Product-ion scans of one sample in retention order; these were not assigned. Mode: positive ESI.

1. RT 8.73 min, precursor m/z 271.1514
m=159.1142 h=40
m=205.1561 h=29
m=244.1250 h=39
m=254.1994 h=26
m=271.1501 h=100

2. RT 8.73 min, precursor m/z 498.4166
m=109.1056 h=28
m=125.0540 h=29
m=177.0883 h=40
m=179.1056 h=49
m=195.1016 h=60
m=197.1177 h=100
m=215.1816 h=26
m=223.1183 h=33
m=355.3072 h=32
m=495.5789 h=29

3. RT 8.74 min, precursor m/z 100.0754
m=100.0762 h=100
m=100.1112 h=34

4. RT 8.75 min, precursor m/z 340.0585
m=111.1168 h=15
m=197.0447 h=17
m=207.1297 h=15
m=215.0843 h=17
m=223.2094 h=17
m=298.3128 h=15
m=338.1021 h=26
m=338.2150 h=16
m=338.3437 h=59
m=340.0619 h=100

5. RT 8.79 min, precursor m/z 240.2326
m=127.0156 h=10
m=133.0875 h=10
m=171.1338 h=3
m=183.1672 h=6
m=189.1594 h=4
m=199.1272 h=12
m=200.1992 h=8
m=240.2347 h=100

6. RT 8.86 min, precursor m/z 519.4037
m=99.0427 h=6
m=159.1185 h=9
m=185.1368 h=10
m=203.1447 h=12
m=233.1155 h=52
m=234.1134 h=9
m=235.1302 h=25
m=265.1882 h=7
m=517.3867 h=100
m=519.3992 h=46

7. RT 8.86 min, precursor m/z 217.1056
m=88.9564 h=15
m=177.0428 h=14
m=217.1070 h=100

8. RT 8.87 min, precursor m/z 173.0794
m=114.0913 h=21
m=156.0747 h=19
m=173.0786 h=100

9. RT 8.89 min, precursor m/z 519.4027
m=125.0990 h=17
m=127.0745 h=22
m=177.1365 h=19
m=189.0905 h=23
m=196.1433 h=20
m=221.1498 h=44
m=233.1120 h=63
m=235.1287 h=42
m=517.3850 h=100
m=519.3998 h=61

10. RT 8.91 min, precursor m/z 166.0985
m=124.0853 h=48
m=131.0746 h=25
m=166.0993 h=100

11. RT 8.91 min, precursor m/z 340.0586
m=107.0840 h=14
m=173.1187 h=22
m=198.0545 h=12
m=200.2041 h=11
m=212.2028 h=15
m=229.1970 h=25
m=262.1747 h=11
m=270.2785 h=11
m=338.3450 h=24
m=340.0594 h=100

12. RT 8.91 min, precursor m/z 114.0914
m=76.3858 h=5
m=114.0914 h=100

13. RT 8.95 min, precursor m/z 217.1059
m=216.1234 h=8
m=217.1058 h=100

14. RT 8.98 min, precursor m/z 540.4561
m=119.0796 h=39
m=127.0770 h=22
m=129.0538 h=20
m=149.0935 h=25
m=151.0744 h=21
m=160.1258 h=29
m=239.1660 h=100
m=240.1657 h=44
m=251.2028 h=29
m=537.5353 h=36

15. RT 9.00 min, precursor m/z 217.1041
m=97.1023 h=18
m=115.3401 h=4
m=217.1046 h=100

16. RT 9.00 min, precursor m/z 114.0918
m=114.0299 h=19
m=114.0381 h=24
m=114.0915 h=100

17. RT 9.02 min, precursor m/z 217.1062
m=90.4027 h=100
m=110.0135 h=100

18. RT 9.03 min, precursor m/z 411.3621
m=99.1122 h=85
m=157.0957 h=52
m=195.1395 h=72
m=225.1563 h=73
m=241.1871 h=100
m=258.0465 h=52
m=350.9890 h=65
m=356.0638 h=61
m=393.2914 h=54
m=409.0930 h=66

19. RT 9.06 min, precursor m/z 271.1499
m=137.0774 h=25
m=212.1098 h=14
m=215.1391 h=11
m=253.1801 h=16
m=255.1632 h=11
m=256.1206 h=24
m=269.2122 h=17
m=271.1479 h=100

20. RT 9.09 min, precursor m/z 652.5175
m=171.1192 h=9
m=267.1634 h=25
m=279.1595 h=22
m=297.1693 h=41
m=361.2389 h=73
m=362.2422 h=19
m=379.2503 h=100
m=380.2500 h=18
m=411.3630 h=17
m=652.5143 h=57

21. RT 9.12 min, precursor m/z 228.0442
m=144.0765 h=8
m=167.0677 h=7
m=175.1190 h=11
m=193.1361 h=2
m=202.0521 h=4
m=210.1506 h=6
m=228.0455 h=100

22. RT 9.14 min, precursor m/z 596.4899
m=153.0905 h=4
m=167.1072 h=8
m=183.1030 h=30
m=195.1040 h=14
m=213.1113 h=10
m=259.1734 h=4
m=277.1858 h=13
m=295.1933 h=100
m=296.1958 h=12
m=596.4934 h=6

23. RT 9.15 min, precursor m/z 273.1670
m=91.0383 h=12
m=153.0919 h=15
m=203.1048 h=11
m=231.1082 h=12
m=232.1183 h=20
m=240.1355 h=13
m=255.1519 h=15
m=271.1611 h=14
m=273.1643 h=100

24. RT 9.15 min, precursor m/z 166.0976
m=124.0874 h=30
m=125.0804 h=13
m=125.9857 h=9
m=166.1010 h=100

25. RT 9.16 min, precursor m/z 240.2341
m=99.0435 h=94
m=165.0843 h=58
m=177.1088 h=62
m=193.0973 h=67
m=198.0608 h=28
m=199.0354 h=100
m=223.1270 h=51

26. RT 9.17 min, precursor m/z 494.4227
m=99.0424 h=19
m=107.0875 h=6
m=111.0824 h=4
m=119.0811 h=5
m=133.1042 h=17
m=175.1114 h=15
m=193.1230 h=100
m=194.1252 h=19
m=203.1829 h=4
m=357.1658 h=4

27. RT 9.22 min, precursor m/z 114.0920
m=114.0374 h=11
m=114.0537 h=18
m=114.0917 h=100
m=114.3807 h=8

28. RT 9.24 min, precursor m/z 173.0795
m=143.9949 h=30
m=173.0772 h=100

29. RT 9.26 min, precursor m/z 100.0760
m=100.0748 h=100
m=100.1119 h=27

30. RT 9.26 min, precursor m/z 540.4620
m=99.0436 h=18
m=147.1197 h=6
m=175.1131 h=15
m=193.1255 h=12
m=211.1324 h=100
m=212.1379 h=16
m=213.1397 h=4
m=241.1767 h=7
m=282.2856 h=5
m=321.0774 h=4

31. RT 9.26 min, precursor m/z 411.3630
m=95.0163 h=12
m=109.0695 h=15
m=203.1739 h=10
m=215.1750 h=9
m=223.1335 h=12
m=277.2181 h=10
m=305.1416 h=12
m=391.2914 h=12
m=409.3909 h=15
m=411.3576 h=100

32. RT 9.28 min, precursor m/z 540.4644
m=99.0453 h=13
m=147.1188 h=9
m=165.1242 h=6
m=175.1159 h=8
m=193.1244 h=17
m=195.1379 h=5
m=211.1326 h=100
m=212.1351 h=16
m=221.1562 h=6
m=239.1589 h=10

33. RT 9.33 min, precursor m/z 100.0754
m=100.0754 h=100

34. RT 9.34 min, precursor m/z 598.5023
m=151.1086 h=12
m=173.1316 h=15
m=179.1070 h=34
m=261.1786 h=21
m=277.1811 h=17
m=279.1929 h=100
m=280.1975 h=13
m=320.2215 h=13
m=395.3607 h=13
m=411.3714 h=22

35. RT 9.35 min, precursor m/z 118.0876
m=98.9499 h=28
m=101.0958 h=20
m=118.0870 h=100

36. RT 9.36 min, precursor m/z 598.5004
m=89.0558 h=12
m=249.1376 h=11
m=261.1877 h=16
m=277.1949 h=12
m=279.1956 h=100
m=307.2755 h=13
m=365.7656 h=18
m=395.3652 h=25
m=563.4780 h=14
m=580.5002 h=12

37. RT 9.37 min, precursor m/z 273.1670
m=85.0721 h=3
m=91.0390 h=46
m=230.2397 h=18
m=239.1226 h=12
m=255.1939 h=10
m=257.1264 h=14
m=273.1687 h=100

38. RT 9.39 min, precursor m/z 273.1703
m=91.0366 h=45
m=123.0721 h=76
m=124.0837 h=79
m=139.0779 h=100
m=193.1223 h=91
m=215.1575 h=60
m=255.0875 h=15
m=255.1163 h=26
m=255.1542 h=60
m=255.1811 h=87

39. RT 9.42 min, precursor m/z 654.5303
m=151.1104 h=40
m=157.1034 h=29
m=207.1371 h=75
m=235.1796 h=35
m=267.1534 h=66
m=293.1702 h=52
m=363.2619 h=100
m=364.2508 h=48
m=379.2507 h=55
m=411.3539 h=30

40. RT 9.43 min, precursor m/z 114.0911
m=98.7606 h=4
m=114.0928 h=100

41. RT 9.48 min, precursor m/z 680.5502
m=145.0982 h=19
m=183.1032 h=37
m=235.1566 h=17
m=325.2075 h=19
m=327.0734 h=21
m=361.2310 h=100
m=362.2368 h=20
m=364.2549 h=25
m=379.2516 h=27
m=663.4574 h=21

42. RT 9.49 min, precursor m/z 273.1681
m=167.1157 h=23
m=190.1089 h=9
m=219.1354 h=19
m=238.1153 h=13
m=271.1487 h=11
m=271.3160 h=14
m=273.1685 h=100

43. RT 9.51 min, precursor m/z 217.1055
m=144.5819 h=4
m=190.0509 h=11
m=195.7619 h=4
m=217.1092 h=100

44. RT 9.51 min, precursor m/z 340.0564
m=121.0959 h=16
m=133.0963 h=19
m=152.0582 h=20
m=159.0587 h=15
m=207.1720 h=17
m=300.2124 h=17
m=320.0510 h=18
m=325.2349 h=16
m=338.3395 h=34
m=340.0558 h=100

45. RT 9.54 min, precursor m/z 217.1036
m=99.0395 h=21
m=100.0754 h=13
m=155.1055 h=17
m=157.1533 h=14
m=174.0822 h=17
m=175.1061 h=18
m=217.1068 h=100

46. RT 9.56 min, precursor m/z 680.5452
m=151.1161 h=29
m=209.1225 h=32
m=223.1350 h=31
m=297.1698 h=42
m=361.2335 h=73
m=379.2545 h=100
m=380.2534 h=26
m=663.4465 h=29
m=678.4097 h=25
m=680.5372 h=97

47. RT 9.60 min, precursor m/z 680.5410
m=209.1216 h=17
m=267.1654 h=30
m=279.1578 h=27
m=297.1723 h=21
m=361.2410 h=38
m=362.2414 h=13
m=379.2500 h=100
m=380.2562 h=25
m=663.4556 h=14
m=680.5418 h=23

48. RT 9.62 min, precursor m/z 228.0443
m=141.0955 h=3
m=165.0866 h=3
m=209.1575 h=14
m=213.1077 h=1
m=228.0446 h=100

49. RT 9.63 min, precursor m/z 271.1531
m=155.0423 h=24
m=176.1167 h=15
m=207.1280 h=13
m=219.2131 h=17
m=235.1725 h=19
m=237.1479 h=15
m=253.1709 h=18
m=269.1270 h=17
m=269.2764 h=15
m=271.1496 h=100

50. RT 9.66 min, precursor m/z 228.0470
m=95.0825 h=4
m=109.1001 h=4
m=118.9669 h=5
m=145.9622 h=5
m=167.1348 h=3
m=183.0706 h=5
m=195.1356 h=4
m=206.9862 h=5
m=210.0729 h=4
m=228.0435 h=100

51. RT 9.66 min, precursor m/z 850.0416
m=209.1224 h=12
m=371.1051 h=10
m=543.9611 h=10
m=563.9725 h=11
m=583.9783 h=9
m=675.9853 h=23
m=808.0073 h=100
m=808.9984 h=16
m=847.5836 h=12
m=850.0435 h=50

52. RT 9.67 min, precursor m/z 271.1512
m=111.1119 h=17
m=121.1004 h=14
m=131.0666 h=18
m=207.1113 h=20
m=253.1716 h=20
m=271.1523 h=100

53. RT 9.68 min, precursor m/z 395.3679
m=83.0488 h=13
m=121.1049 h=15
m=181.1224 h=16
m=185.1228 h=15
m=199.1467 h=19
m=233.0892 h=15
m=233.2264 h=18
m=295.2286 h=12
m=377.3262 h=24
m=395.3704 h=100

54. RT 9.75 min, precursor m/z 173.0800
m=145.0830 h=30
m=150.0015 h=19
m=155.1068 h=24
m=173.0798 h=100

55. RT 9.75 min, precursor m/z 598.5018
m=109.0626 h=7
m=159.0776 h=9
m=209.1844 h=7
m=259.1671 h=10
m=261.1790 h=10
m=279.1963 h=100
m=280.2046 h=13
m=411.3615 h=8
m=413.3824 h=7
m=581.5078 h=8

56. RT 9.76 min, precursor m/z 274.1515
m=91.0369 h=81
m=179.1912 h=60
m=190.0150 h=100
m=214.1005 h=46
m=239.1675 h=90
m=257.1017 h=51
m=257.2110 h=99
m=258.1701 h=82

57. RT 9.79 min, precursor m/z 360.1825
m=139.0003 h=17
m=151.0770 h=18
m=163.0764 h=100
m=264.2005 h=21
m=267.1567 h=18
m=273.9484 h=19
m=284.1546 h=24
m=297.2301 h=14
m=302.0994 h=14
m=358.3215 h=16

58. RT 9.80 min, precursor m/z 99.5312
m=99.0911 h=100

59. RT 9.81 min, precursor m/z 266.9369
m=87.0438 h=37
m=150.0395 h=16
m=167.1118 h=32
m=174.9047 h=16
m=184.8839 h=35
m=220.9077 h=45
m=238.9140 h=100
m=243.9215 h=26
m=261.9275 h=45
m=265.1815 h=13

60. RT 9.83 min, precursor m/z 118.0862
m=98.9524 h=20
m=118.0882 h=100

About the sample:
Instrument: maXis
Study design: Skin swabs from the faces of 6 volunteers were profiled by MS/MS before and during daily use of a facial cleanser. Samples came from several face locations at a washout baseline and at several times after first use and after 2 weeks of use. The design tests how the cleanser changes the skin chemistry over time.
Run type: blank
Project: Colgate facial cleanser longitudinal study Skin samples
